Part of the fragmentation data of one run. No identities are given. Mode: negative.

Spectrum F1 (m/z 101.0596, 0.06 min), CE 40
58.263 317
59.013 999
64.380 335
69.810 361

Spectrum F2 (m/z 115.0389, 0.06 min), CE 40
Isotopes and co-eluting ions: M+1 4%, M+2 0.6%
71.049 999
97.029 107
115.039 341

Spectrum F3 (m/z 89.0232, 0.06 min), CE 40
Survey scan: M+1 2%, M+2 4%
59.013 999
64.610 204
82.013 219
89.023 776

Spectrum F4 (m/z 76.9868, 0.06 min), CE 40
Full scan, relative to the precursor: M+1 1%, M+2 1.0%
51.559 63
56.606 69
59.984 999
60.860 79

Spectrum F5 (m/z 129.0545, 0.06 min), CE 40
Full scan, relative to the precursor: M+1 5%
57.034 862
59.013 999
111.045 447
129.055 784

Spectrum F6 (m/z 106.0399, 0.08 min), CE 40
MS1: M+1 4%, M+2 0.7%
57.782 125
61.128 114
65.013 194
99.600 121
99.633 116
106.040 999

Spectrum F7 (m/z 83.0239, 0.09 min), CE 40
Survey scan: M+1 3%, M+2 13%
70.732 165
78.296 187
83.024 999

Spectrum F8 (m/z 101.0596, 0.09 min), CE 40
51.824 339
62.678 535
72.276 348
101.060 999

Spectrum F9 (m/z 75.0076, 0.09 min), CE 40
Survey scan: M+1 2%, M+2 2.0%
50.945 327
65.095 284
69.562 314
75.008 999

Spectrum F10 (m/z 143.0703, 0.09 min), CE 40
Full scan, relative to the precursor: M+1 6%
59.013 475
99.080 460
120.961 325
143.070 999

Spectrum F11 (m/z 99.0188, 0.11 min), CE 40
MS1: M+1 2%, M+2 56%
63.341 999
95.217 954

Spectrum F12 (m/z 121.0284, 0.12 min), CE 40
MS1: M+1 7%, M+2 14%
113.693 484
121.029 999

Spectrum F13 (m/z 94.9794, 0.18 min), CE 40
61.337 41
76.969 999
88.389 43
94.979 475

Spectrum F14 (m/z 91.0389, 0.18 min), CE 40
50.002 105
53.033 68
59.013 314
59.966 146
62.970 77
74.990 999
75.961 191

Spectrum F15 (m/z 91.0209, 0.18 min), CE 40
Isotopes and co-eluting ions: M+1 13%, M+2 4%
59.013 328
59.966 200
74.990 999
75.961 181

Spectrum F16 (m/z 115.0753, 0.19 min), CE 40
71.049 999
113.019 131
115.075 476

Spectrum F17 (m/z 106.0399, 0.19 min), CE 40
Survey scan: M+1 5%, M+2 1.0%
55.111 150
65.013 999
68.441 147
69.835 169

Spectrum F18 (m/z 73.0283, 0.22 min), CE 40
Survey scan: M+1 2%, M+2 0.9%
73.127 999

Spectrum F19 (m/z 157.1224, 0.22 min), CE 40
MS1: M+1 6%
50.900 140
58.890 170
67.061 148
78.906 160
95.857 157
130.039 172
133.889 173
157.123 999

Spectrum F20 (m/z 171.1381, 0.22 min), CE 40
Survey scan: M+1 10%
53.576 168
56.567 190
111.387 178
112.619 169
115.443 214
171.139 999

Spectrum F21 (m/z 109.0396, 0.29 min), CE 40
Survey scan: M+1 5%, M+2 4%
51.032 229
67.029 999
109.040 590

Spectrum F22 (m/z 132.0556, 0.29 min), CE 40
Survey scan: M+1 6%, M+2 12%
67.029 999
72.057 420
80.873 355
91.029 984
132.055 666

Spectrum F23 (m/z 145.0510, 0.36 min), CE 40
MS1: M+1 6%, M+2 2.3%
83.038 314
96.116 290
98.881 279
108.112 296
118.040 999
119.861 274
145.051 322

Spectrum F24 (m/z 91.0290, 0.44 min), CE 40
50.002 160
59.966 129
74.990 999
75.961 176
91.029 339

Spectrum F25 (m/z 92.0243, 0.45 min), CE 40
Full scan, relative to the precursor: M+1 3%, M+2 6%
55.781 213
59.443 241
65.013 999
71.623 251
74.206 223
77.790 238
82.812 237
92.024 448

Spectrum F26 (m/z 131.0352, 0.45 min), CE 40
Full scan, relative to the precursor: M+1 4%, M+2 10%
65.013 313
89.013 999
110.033 210
131.035 909

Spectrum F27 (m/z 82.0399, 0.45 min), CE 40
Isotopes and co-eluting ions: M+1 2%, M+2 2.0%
54.453 999
74.177 915

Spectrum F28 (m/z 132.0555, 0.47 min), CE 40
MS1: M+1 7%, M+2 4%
65.013 999
65.682 348
76.646 394
88.383 404
115.443 336

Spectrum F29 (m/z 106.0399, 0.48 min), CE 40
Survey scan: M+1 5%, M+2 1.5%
65.013 999
66.009 85

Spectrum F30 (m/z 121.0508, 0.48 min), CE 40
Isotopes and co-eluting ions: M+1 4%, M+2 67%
51.251 834
51.254 798
51.813 757
67.046 875
80.316 934
80.847 849
85.723 778
121.050 999

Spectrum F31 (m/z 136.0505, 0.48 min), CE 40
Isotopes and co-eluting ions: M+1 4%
50.946 682
70.953 645
72.027 738
95.577 659
96.161 999
125.426 678
126.703 669

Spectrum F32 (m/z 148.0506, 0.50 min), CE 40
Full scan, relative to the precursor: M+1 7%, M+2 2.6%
51.533 803
56.940 645
63.054 789
69.839 999
93.944 760
104.539 823
106.804 850
121.664 782

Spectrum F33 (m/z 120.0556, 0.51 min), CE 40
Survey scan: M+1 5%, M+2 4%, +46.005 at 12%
53.611 149
55.895 143
64.689 155
92.950 173
120.056 999

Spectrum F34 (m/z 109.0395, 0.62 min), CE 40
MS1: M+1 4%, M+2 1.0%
51.309 947
60.476 767
62.678 999

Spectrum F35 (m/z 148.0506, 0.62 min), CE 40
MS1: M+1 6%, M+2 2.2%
67.029 999
108.055 608
109.040 873
119.937 565

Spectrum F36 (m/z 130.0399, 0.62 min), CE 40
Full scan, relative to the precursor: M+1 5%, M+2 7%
55.543 181
65.014 243
78.632 180
81.084 146
116.315 164
121.385 186
130.040 999

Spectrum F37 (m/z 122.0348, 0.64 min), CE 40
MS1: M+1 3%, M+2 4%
55.273 936
69.561 961
73.114 918
96.691 999
100.567 978

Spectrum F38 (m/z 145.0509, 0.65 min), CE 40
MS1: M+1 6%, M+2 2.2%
59.190 825
133.892 999

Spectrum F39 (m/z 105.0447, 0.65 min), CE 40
52.816 503
57.133 489
64.018 512
80.384 436
100.563 526
105.045 999

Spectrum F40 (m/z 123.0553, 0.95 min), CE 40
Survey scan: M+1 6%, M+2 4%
56.913 345
68.009 344
69.947 353
81.045 999
123.055 398

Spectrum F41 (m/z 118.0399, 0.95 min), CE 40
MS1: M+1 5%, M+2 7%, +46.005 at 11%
54.635 866
78.065 711
96.766 999
115.447 994

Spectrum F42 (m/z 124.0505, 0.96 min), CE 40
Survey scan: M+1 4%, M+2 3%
50.473 837
51.118 933
51.294 999
51.715 819
52.247 779
57.635 803
63.337 898

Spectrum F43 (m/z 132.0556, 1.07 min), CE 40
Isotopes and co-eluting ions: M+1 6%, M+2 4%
65.013 999
83.354 779
94.585 708
100.517 881
112.001 716

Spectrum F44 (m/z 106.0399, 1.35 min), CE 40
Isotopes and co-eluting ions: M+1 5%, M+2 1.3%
58.189 24
64.018 175
65.013 181
83.859 25
95.849 25
100.565 28
106.040 999

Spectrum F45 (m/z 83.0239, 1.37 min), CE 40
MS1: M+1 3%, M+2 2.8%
55.810 168
64.478 147
68.632 138
76.229 150
83.024 999

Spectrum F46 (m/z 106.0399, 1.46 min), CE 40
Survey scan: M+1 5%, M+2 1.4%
65.013 999
66.009 85

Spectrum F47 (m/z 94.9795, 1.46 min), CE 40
76.969 999
94.979 488

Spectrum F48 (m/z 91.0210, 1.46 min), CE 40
50.002 193
59.966 206
74.990 999
75.961 224
91.023 77

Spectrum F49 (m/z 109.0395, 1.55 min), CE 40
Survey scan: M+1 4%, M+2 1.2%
58.029 166
67.029 999
82.029 202
109.040 398

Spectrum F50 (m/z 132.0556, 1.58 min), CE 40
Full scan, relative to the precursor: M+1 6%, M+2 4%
65.013 195
67.029 885
81.045 240
91.029 999
104.004 211
105.044 488
132.056 768

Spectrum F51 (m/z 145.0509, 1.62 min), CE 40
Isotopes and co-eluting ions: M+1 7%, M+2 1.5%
50.264 187
52.978 220
85.855 219
99.416 246
118.040 999
145.051 280

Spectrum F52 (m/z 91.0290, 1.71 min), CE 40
50.002 165
59.966 141
74.990 999
75.961 167
91.029 375

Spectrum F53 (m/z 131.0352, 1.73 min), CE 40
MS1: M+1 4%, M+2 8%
65.013 334
89.013 660
98.060 126
131.035 999

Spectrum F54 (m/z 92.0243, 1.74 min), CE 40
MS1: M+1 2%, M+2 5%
50.002 177
65.013 999
65.928 177
75.989 156
92.024 435

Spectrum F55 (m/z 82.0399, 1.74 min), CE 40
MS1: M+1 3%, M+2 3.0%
82.040 999

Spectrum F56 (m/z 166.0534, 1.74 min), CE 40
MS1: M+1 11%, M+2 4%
65.224 91
69.810 90
72.178 95
79.956 587
100.313 107
123.279 88
166.054 999

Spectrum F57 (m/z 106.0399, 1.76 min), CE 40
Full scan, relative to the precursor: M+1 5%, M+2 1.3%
65.013 999
66.009 82

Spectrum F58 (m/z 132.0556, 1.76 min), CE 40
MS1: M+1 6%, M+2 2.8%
50.767 384
59.503 404
62.658 393
65.013 999
72.452 441
100.521 379
100.566 561
102.237 434
104.174 430

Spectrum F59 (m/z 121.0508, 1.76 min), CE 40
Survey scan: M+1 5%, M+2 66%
88.350 664
121.051 999

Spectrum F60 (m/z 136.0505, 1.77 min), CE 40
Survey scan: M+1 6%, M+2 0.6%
107.633 953
115.542 956
121.381 999
133.890 944

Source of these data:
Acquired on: Thermo Q Exactive Orbitrap
Sample: run type: medium control; material: DMEM with 10% fetal bovine serum; chromatography: HILIC; SeQuant ZIC-pHILIC 5um polymer, 150x2.1mm; group: +DON
Project: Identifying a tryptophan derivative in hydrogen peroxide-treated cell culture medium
